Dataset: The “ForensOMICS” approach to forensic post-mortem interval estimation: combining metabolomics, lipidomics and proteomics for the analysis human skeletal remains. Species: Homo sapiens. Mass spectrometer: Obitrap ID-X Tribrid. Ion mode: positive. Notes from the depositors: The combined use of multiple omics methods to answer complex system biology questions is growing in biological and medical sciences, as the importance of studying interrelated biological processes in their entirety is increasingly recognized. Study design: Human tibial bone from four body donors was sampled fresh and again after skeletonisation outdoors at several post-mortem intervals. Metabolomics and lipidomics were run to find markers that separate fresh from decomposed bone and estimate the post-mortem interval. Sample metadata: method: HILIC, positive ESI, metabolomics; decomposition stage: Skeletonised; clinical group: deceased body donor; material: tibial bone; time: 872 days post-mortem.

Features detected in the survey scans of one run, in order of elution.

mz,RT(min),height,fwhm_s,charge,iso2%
740.508,2.37,1.1e5,9,-,-
596.509,2.37,1.1e5,6,-,-
740.462,2.37,1.0e5,10,-,-
435.287,2.37,8.8e4,9,-,-
380.241,2.37,8.3e4,9,-,-
339.178,2.37,7.6e4,7,-,-
200.237,2.40,3.2e5,5,-,-
534.347,2.40,1.7e5,5,-,-
593.368,2.40,1.5e5,5,-,-
672.464,2.40,1.4e5,7,-,-
328.248,2.40,1.2e5,7,-,-
753.470,2.40,1.2e5,11,-,-
528.405,2.40,1.2e5,14,-,-
304.190,2.40,1.0e5,9,-,-
606.464,2.40,1.0e5,3,-,-
214.253,2.41,4.1e5,4,-,-
412.342,2.41,1.6e5,13,-,-
420.311,2.41,1.3e5,5,-,-
264.195,2.41,8.0e4,5,-,-
533.340,2.41,7.9e4,5,-,-
555.352,2.41,7.6e4,9,-,-
273.144,2.41,7.3e4,3,-,-
394.352,2.41,6.6e4,14,-,-
350.269,2.42,8.8e4,6,-,-
206.190,2.42,7.2e4,3,-,-
307.191,2.42,5.3e4,5,-,-
430.298,2.43,3.3e5,5,1,-
342.264,2.43,2.3e5,4,-,-
608.384,2.43,1.6e5,5,-,-
558.887,2.43,1.2e5,3,2,-
296.183,2.43,1.0e5,7,-,-
407.290,2.43,9.6e4,4,-,-
372.347,2.43,9.3e4,2,-,-
567.026,2.43,8.5e4,13,-,-
321.242,2.43,6.6e4,5,-,-
511.326,2.43,6.0e4,6,-,-
508.456,2.43,5.9e4,3,-,-
249.184,2.43,5.0e4,5,-,-
476.306,2.44,4.4e5,5,1,-
777.543,2.44,3.6e5,5,1,-
505.389,2.44,3.4e5,22,-,-
579.927,2.44,3.1e5,12,-,-
348.289,2.44,3.1e5,6,-,-
428.282,2.44,2.7e5,3,-,-
180.102,2.44,2.7e5,5,-,-
368.243,2.44,2.5e5,9,-,-
275.138,2.44,2.2e5,6,-,-
665.418,2.44,2.0e5,5,2,-
646.468,2.44,2.0e5,9,-,-
274.201,2.44,2.0e5,7,-,-
816.639,2.44,1.8e5,15,-,-
283.174,2.44,1.8e5,15,-,-
408.311,2.44,1.8e5,8,-,-
728.587,2.44,1.7e5,5,-,-
643.405,2.44,1.7e5,9,-,-
578.373,2.44,1.7e5,4,-,-
621.392,2.44,1.6e5,6,2,-
337.248,2.44,1.6e5,5,-,-
256.190,2.44,1.5e5,6,-,-
354.300,2.44,1.5e5,6,-,-
731.457,2.44,1.4e5,4,-,-
559.139,2.44,1.4e5,4,-,-
480.332,2.44,1.3e5,5,-,-
949.721,2.44,1.2e5,9,-,-
491.875,2.44,1.2e5,3,-,-
482.405,2.44,1.2e5,15,-,-
432.331,2.44,1.1e5,5,-,-
552.482,2.44,1.1e5,11,-,-
577.366,2.44,1.1e5,14,-,-
660.985,2.44,1.0e5,5,-,-
355.222,2.44,1.0e5,6,-,-
334.273,2.44,9.9e4,7,-,-
398.326,2.44,9.7e4,3,-,-
382.295,2.44,9.5e4,4,-,-
360.274,2.44,8.3e4,11,-,-
260.164,2.44,8.3e4,6,-,-
428.373,2.44,7.9e4,3,-,-
744.582,2.44,7.8e4,7,-,-
524.451,2.44,7.3e4,4,-,-
340.248,2.44,7.1e4,4,-,-
468.389,2.44,7.0e4,2,-,-
454.314,2.44,6.8e4,3,-,-
443.340,2.44,6.0e4,13,-,-
534.386,2.45,6.6e4,11,-,-
220.133,2.46,4.5e5,7,1,-
623.953,2.46,4.3e5,8,2,-
239.164,2.46,4.0e5,13,1,-
535.399,2.46,3.9e5,9,-,-
756.031,2.46,3.8e5,10,-,-
520.332,2.46,3.6e5,9,1,-
729.829,2.46,3.3e5,6,3,-
768.523,2.46,3.2e5,3,3,-
173.462,2.46,3.2e5,5,-,-
570.145,2.46,3.2e5,2,-,-
564.358,2.46,2.6e5,6,-,-
581.151,2.46,2.5e5,5,-,-
236.164,2.46,2.4e5,9,-,-
772.613,2.46,2.1e5,7,-,-
322.237,2.46,2.0e5,6,-,-
569.894,2.46,2.0e5,4,2,-
252.159,2.46,1.9e5,13,-,-
615.381,2.46,1.8e5,3,2,-
709.444,2.46,1.8e5,13,-,-
622.398,2.46,1.6e5,6,-,-
483.376,2.46,1.5e5,18,-,-
652.410,2.46,1.4e5,11,-,-
687.933,2.46,1.3e5,7,-,-
581.403,2.46,1.3e5,3,-,-
493.650,2.46,1.3e5,11,3,-
518.419,2.46,1.2e5,9,-,-
783.199,2.46,1.2e5,4,-,-
788.608,2.46,1.2e5,11,-,-
538.010,2.46,1.2e5,9,-,-
438.378,2.46,1.2e5,20,-,-
797.496,2.46,1.1e5,9,-,-
552.685,2.46,1.1e5,13,-,-
637.394,2.46,9.0e4,5,-,-
591.907,2.46,8.1e4,5,-,-
437.235,2.46,8.0e4,6,-,-
366.264,2.46,7.9e4,7,-,-
229.154,2.46,7.7e4,6,-,-
187.126,2.46,6.4e4,10,-,-
114.066,2.46,6.3e4,9,-,-
471.795,2.46,5.9e4,9,-,-
744.504,2.47,1.5e5,6,3,-
384.347,2.47,1.3e5,8,-,-
581.652,2.47,8.0e4,4,-,-
192.138,2.47,6.3e4,7,-,-
275.185,2.47,3.2e5,11,1,-
153.091,2.47,2.5e5,6,-,-
402.267,2.47,2.2e5,5,-,-
152.107,2.47,2.1e5,6,-,-
523.000,2.47,1.4e5,14,-,-
125.096,2.47,1.2e5,7,-,-
340.196,2.47,1.1e5,5,-,-
135.080,2.47,1.1e5,6,-,-
142.122,2.48,3.7e5,6,-,-
188.128,2.48,3.2e5,6,-,-
145.097,2.48,2.1e5,22,-,-
124.112,2.48,1.5e5,6,-,-
643.906,2.48,1.2e5,11,-,-
202.077,2.48,9.7e4,17,-,-
668.982,2.48,9.7e4,5,-,-
118.086,2.48,9.5e4,19,-,-
230.138,2.48,9.2e4,10,-,-
425.310,2.48,8.7e4,6,-,-
251.185,2.48,7.4e4,13,-,-
371.228,2.48,6.2e4,5,-,-
424.250,2.48,6.2e4,2,-,-
585.401,2.48,6.2e4,3,-,-
127.086,2.48,4.6e4,9,-,-
340.284,2.49,5.4e4,3,-,-
550.418,2.50,1.4e5,18,-,-
759.848,2.50,1.4e5,5,-,-
774.189,2.50,1.4e5,3,-,-
374.254,2.50,1.4e5,6,-,-
759.179,2.50,1.3e5,3,-,-
567.361,2.50,1.0e5,8,-,-
107.085,2.50,9.3e4,6,-,-
396.236,2.50,8.1e4,5,-,-
479.310,2.50,7.3e4,5,-,-
346.276,2.50,7.1e4,9,-,-
581.702,2.50,6.4e4,5,3,-
142.086,2.50,5.3e4,2,-,-
614.483,2.50,5.3e4,5,-,-
556.440,2.50,4.9e4,6,-,-
579.425,2.51,4.5e5,17,-,-
258.169,2.51,3.5e5,9,-,-
704.509,2.51,3.2e5,3,-,-
660.483,2.51,3.1e5,6,-,-
535.901,2.51,2.1e5,13,-,-
687.431,2.51,1.8e5,14,-,-
209.138,2.51,1.7e5,9,-,-
513.888,2.51,1.6e5,15,-,-
248.125,2.51,1.4e5,6,-,-
684.561,2.51,1.3e5,11,-,-
273.169,2.51,1.2e5,10,-,-
920.686,2.51,1.0e5,10,-,-
905.695,2.51,9.8e4,11,-,-
656.529,2.51,8.5e4,11,-,-
469.361,2.51,7.4e4,9,-,-
774.523,2.51,6.8e4,2,-,-
211.113,2.51,6.8e4,5,-,-
295.151,2.52,4.3e5,14,1,-
282.167,2.52,3.3e5,6,-,-
491.373,2.52,2.6e5,4,-,-
252.120,2.52,2.0e5,5,-,-
244.133,2.52,1.9e5,3,-,-
131.162,2.52,1.2e5,17,-,-
537.675,2.52,1.1e5,13,3,-
710.450,2.52,1.0e5,5,-,-
508.456,2.52,1.0e5,2,-,-
613.093,2.52,9.1e4,6,-,-
483.878,2.52,8.6e4,7,-,-
773.616,2.52,8.6e4,5,-,-
775.483,2.52,7.6e4,6,-,-
481.298,2.52,6.9e4,3,-,-
376.251,2.52,5.7e4,2,-,-
452.394,2.52,5.6e4,4,-,-
133.086,2.52,5.4e4,7,-,-
524.373,2.54,6.2e4,4,3,-
491.875,2.55,7.4e4,6,-,-
187.126,2.55,5.1e4,3,-,-
500.298,2.56,9.8e4,3,-,-
229.086,2.56,5.4e4,3,-,-
238.164,2.56,5.3e4,2,-,-
242.174,2.57,4.4e5,7,1,-
371.241,2.57,3.1e5,5,-,-
260.185,2.57,2.6e5,8,-,-
391.210,2.57,2.1e5,7,-,-
207.105,2.57,2.1e5,3,-,-
508.325,2.57,1.8e5,2,-,-
320.185,2.57,1.8e5,10,-,-
756.532,2.57,1.5e5,2,-,-
435.287,2.57,1.4e5,2,-,-
399.217,2.57,1.4e5,6,-,-
370.229,2.57,1.4e5,10,-,-
393.274,2.57,1.3e5,2,-,-
401.301,2.57,1.3e5,2,-,-
429.342,2.57,1.3e5,3,-,-
360.238,2.57,1.1e5,6,-,-
224.164,2.57,1.0e5,6,-,-
196.169,2.57,1.0e5,6,-,-
195.101,2.57,9.7e4,6,-,-
311.146,2.57,9.4e4,2,-,-
442.295,2.57,9.1e4,6,-,-
697.449,2.57,8.9e4,3,-,-
666.464,2.57,8.7e4,4,-,-
360.216,2.57,8.6e4,6,-,-
771.050,2.57,8.2e4,6,-,-
315.227,2.57,7.0e4,3,-,-
534.386,2.57,6.9e4,3,-,-
440.348,2.57,6.4e4,2,-,-
681.454,2.57,5.2e4,3,-,-
215.175,2.57,4.2e4,2,-,-
371.290,2.58,3.3e5,4,-,-
269.210,2.58,8.4e4,5,-,-
305.232,2.58,7.8e4,3,-,-
316.211,2.59,2.0e5,4,-,-
272.185,2.60,4.6e5,3,-,-
173.458,2.60,4.3e5,7,-,-
257.174,2.60,4.0e5,5,-,-
249.184,2.60,3.3e5,3,-,-
346.258,2.60,2.8e5,6,-,-
339.227,2.60,2.7e5,3,-,-
267.195,2.60,2.6e5,4,-,-
294.242,2.60,2.3e5,4,-,-
195.137,2.60,2.1e5,4,-,-
328.220,2.60,2.0e5,2,-,-
395.242,2.60,2.0e5,5,-,-
255.158,2.60,1.9e5,6,-,-
361.222,2.60,1.9e5,3,-,-
355.247,2.60,1.7e5,4,-,-
285.205,2.60,1.5e5,5,-,-
336.180,2.60,1.5e5,3,-,-
345.242,2.60,1.5e5,3,-,-
428.282,2.60,1.4e5,4,-,-
432.295,2.60,1.3e5,5,-,-
390.285,2.60,1.3e5,5,-,-
298.201,2.60,1.3e5,5,-,-
213.148,2.60,1.3e5,2,-,-
240.122,2.60,1.2e5,4,-,-
288.180,2.60,1.2e5,5,-,-
273.183,2.60,8.7e4,5,-,-
396.241,2.61,4.5e5,3,-,-
327.216,2.61,4.5e5,5,-,-
371.254,2.61,4.4e5,3,-,-
463.255,2.61,4.3e5,3,-,-
198.112,2.61,4.1e5,3,-,-
317.210,2.61,3.9e5,4,-,-
211.132,2.61,3.6e5,4,-,-
377.234,2.61,3.3e5,5,-,-
359.222,2.61,3.2e5,3,-,-
394.226,2.61,2.7e5,3,-,-
449.275,2.61,2.7e5,5,-,-
379.215,2.61,2.6e5,3,-,-
337.237,2.61,2.6e5,5,-,-
343.226,2.61,2.4e5,3,-,-
409.220,2.61,2.3e5,5,-,-
319.226,2.61,2.2e5,6,-,-
344.243,2.61,2.2e5,5,-,-
377.199,2.61,2.2e5,3,-,-
374.254,2.61,2.1e5,3,-,-
237.148,2.61,2.1e5,5,-,-
270.169,2.61,2.1e5,3,-,-
155.106,2.61,2.0e5,4,-,-
139.075,2.61,2.0e5,2,-,-
342.227,2.61,1.9e5,3,-,-
382.222,2.61,1.9e5,5,-,-
340.211,2.61,1.9e5,7,-,-
384.238,2.61,1.8e5,3,-,-
242.138,2.61,1.7e5,4,-,-
375.217,2.61,1.7e5,3,-,-
426.266,2.61,1.7e5,3,-,-
388.269,2.61,1.6e5,5,-,-
428.264,2.61,1.5e5,3,-,-
356.243,2.61,1.5e5,3,-,-
253.143,2.61,1.5e5,6,-,-
341.211,2.61,1.4e5,2,-,-
343.211,2.61,1.3e5,3,-,-
410.253,2.61,1.3e5,3,-,-
137.096,2.61,1.3e5,6,-,-
173.117,2.61,1.2e5,3,-,-
184.096,2.61,1.2e5,3,-,-
283.190,2.61,1.2e5,7,-,-
139.111,2.61,1.2e5,4,-,-
128.070,2.61,1.2e5,5,-,-
410.221,2.61,1.2e5,3,-,-
209.117,2.61,1.2e5,4,-,-
256.154,2.61,1.1e5,5,-,-
265.179,2.61,1.1e5,3,-,-
358.222,2.61,1.1e5,3,-,-
235.132,2.61,1.1e5,5,-,-
383.204,2.61,1.1e5,9,-,-
212.128,2.61,1.1e5,9,-,-
128.107,2.61,1.0e5,5,-,-
284.185,2.61,1.0e5,4,-,-
207.137,2.61,1.0e5,3,-,-
337.211,2.61,8.1e4,3,-,-
331.247,2.62,4.8e5,5,-,-
382.331,2.62,4.5e5,3,-,-
313.237,2.62,4.4e5,3,-,-
412.305,2.62,4.3e5,5,-,-
430.389,2.62,4.2e5,3,-,-
333.205,2.62,4.0e5,4,-,-
586.445,2.62,3.9e5,3,-,-
224.128,2.62,3.8e5,4,-,-
390.267,2.62,3.6e5,3,-,-
462.357,2.62,3.6e5,5,-,-
361.237,2.62,3.6e5,4,-,-
156.101,2.62,3.6e5,3,-,-
353.232,2.62,3.3e5,3,-,-
402.231,2.62,3.0e5,3,-,-
146.980,2.62,2.9e5,5,-,-
600.425,2.62,2.9e5,6,-,-
605.487,2.62,2.8e5,2,-,-
229.143,2.62,2.8e5,3,-,-
265.146,2.62,2.6e5,3,-,-
442.389,2.62,2.5e5,3,-,-
603.472,2.62,2.5e5,5,-,-
400.342,2.62,2.5e5,4,-,-
325.200,2.62,2.5e5,5,-,-
160.096,2.62,2.4e5,3,-,-
193.122,2.62,2.3e5,3,-,-
221.153,2.62,2.3e5,3,-,-
100.075,2.62,2.2e5,3,-,-
338.232,2.62,2.2e5,5,-,-
404.264,2.62,2.1e5,4,-,-
214.143,2.62,2.1e5,3,-,-
361.204,2.62,2.1e5,3,-,-
205.097,2.62,2.0e5,2,-,-
232.154,2.62,2.0e5,2,-,-
318.227,2.62,1.8e5,2,-,-
153.090,2.62,1.8e5,3,-,-
386.253,2.62,1.7e5,3,-,-
355.259,2.62,1.7e5,3,-,-
281.174,2.62,1.7e5,2,-,-
411.237,2.62,1.6e5,4,-,-
560.430,2.62,1.6e5,3,-,-
338.195,2.62,1.6e5,8,-,-
287.196,2.62,1.6e5,3,-,-
414.357,2.62,1.6e5,3,-,-
315.194,2.62,1.5e5,5,-,-
210.148,2.62,1.5e5,3,-,-
354.227,2.62,1.5e5,3,-,-
219.174,2.62,1.5e5,6,-,-
356.206,2.62,1.5e5,3,-,-
364.211,2.62,1.4e5,7,-,-
516.404,2.62,1.4e5,3,-,-
370.259,2.62,1.4e5,5,-,-
271.153,2.62,1.4e5,3,-,-
394.295,2.62,1.4e5,6,-,-
472.399,2.62,1.3e5,3,-,-
186.112,2.62,1.3e5,3,-,-
304.190,2.62,1.3e5,6,-,-
385.221,2.62,1.2e5,4,-,-
225.148,2.62,1.2e5,3,-,-
235.169,2.62,1.1e5,5,-,-
312.180,2.62,1.1e5,4,-,-
191.106,2.62,1.1e5,3,-,-
267.170,2.62,1.0e5,4,-,-
121.966,2.62,1.0e5,2,-,-
279.160,2.62,1.0e5,4,-,-
294.169,2.62,9.9e4,5,-,-
430.280,2.62,9.6e4,5,-,-
408.238,2.62,9.2e4,3,-,-
380.207,2.62,8.8e4,3,-,-
208.133,2.63,4.0e5,3,-,-
385.379,2.63,4.0e5,3,-,-
241.179,2.63,3.3e5,3,-,-
618.435,2.63,3.3e5,4,1,-
180.101,2.63,3.2e5,5,-,-
469.399,2.63,2.9e5,3,-,-
385.270,2.63,2.9e5,3,-,-
446.326,2.63,2.6e5,3,-,-
244.154,2.63,2.3e5,3,-,-
624.482,2.63,2.1e5,3,-,-
307.190,2.63,1.9e5,5,-,-
500.357,2.63,1.9e5,4,-,-
462.321,2.63,1.7e5,5,-,-
